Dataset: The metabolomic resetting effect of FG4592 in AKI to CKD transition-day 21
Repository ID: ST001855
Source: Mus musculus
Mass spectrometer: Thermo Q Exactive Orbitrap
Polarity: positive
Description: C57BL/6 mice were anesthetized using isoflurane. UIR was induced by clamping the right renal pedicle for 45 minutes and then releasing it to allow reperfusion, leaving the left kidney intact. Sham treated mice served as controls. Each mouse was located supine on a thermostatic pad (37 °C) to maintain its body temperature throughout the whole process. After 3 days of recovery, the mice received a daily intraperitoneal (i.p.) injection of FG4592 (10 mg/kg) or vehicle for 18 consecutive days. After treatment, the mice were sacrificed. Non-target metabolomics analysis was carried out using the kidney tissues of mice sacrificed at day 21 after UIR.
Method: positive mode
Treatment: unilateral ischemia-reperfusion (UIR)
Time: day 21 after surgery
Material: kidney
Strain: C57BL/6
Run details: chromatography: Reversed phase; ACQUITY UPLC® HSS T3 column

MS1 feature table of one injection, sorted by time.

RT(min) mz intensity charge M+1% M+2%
12.71 249.1 1.9e5 - - -
12.74 297.2 2.2e6 1 23 -
12.74 278.2 1.9e6 - - -
12.74 137.0 1.6e6 - - -
12.74 181.1 9.9e5 1 12 -
12.74 132.0 6.1e5 - - -
12.74 151.1 4.9e5 - - -
12.74 224.1 4.0e5 - - -
12.74 194.1 3.7e5 - - -
12.74 109.1 1.8e5 - - -
12.76 258.3 1.3e6 - - -
12.76 297.2 1.2e6 - - -
12.76 90.1 1.1e6 - - -
12.76 782.5 7.9e5 - - -
12.76 180.1 5.5e5 - - -
12.76 272.3 5.0e5 - - -
12.76 139.0 3.1e5 - - -
12.79 293.2 3.6e6 - - -
12.79 735.4 2.8e6 1 49 -
12.79 567.3 2.4e6 1 28 -
12.79 752.4 1.4e6 - - -
12.79 757.4 1.1e6 - - -
12.79 330.3 1.0e6 - - -
12.79 244.3 9.0e5 - - -
12.79 135.1 7.4e5 - - -
12.79 146.1 5.0e5 - - -
12.79 107.1 4.5e5 - - -
12.79 185.1 2.8e5 - - -
12.81 665.3 2.7e6 1 35 -
12.81 811.4 2.5e6 1 46 -
12.81 731.4 1.7e6 - - -
12.81 127.1 1.5e6 - - -
12.81 109.1 1.4e6 - - -
12.81 453.3 1.3e6 1 38 -
12.81 527.3 1.2e6 - - -
12.81 114.1 1.0e6 - - -
12.81 128.1 7.8e5 - - -
12.81 90.5 7.6e5 - - -
12.81 407.3 7.2e5 1 30 -
12.81 729.3 4.5e5 - - -
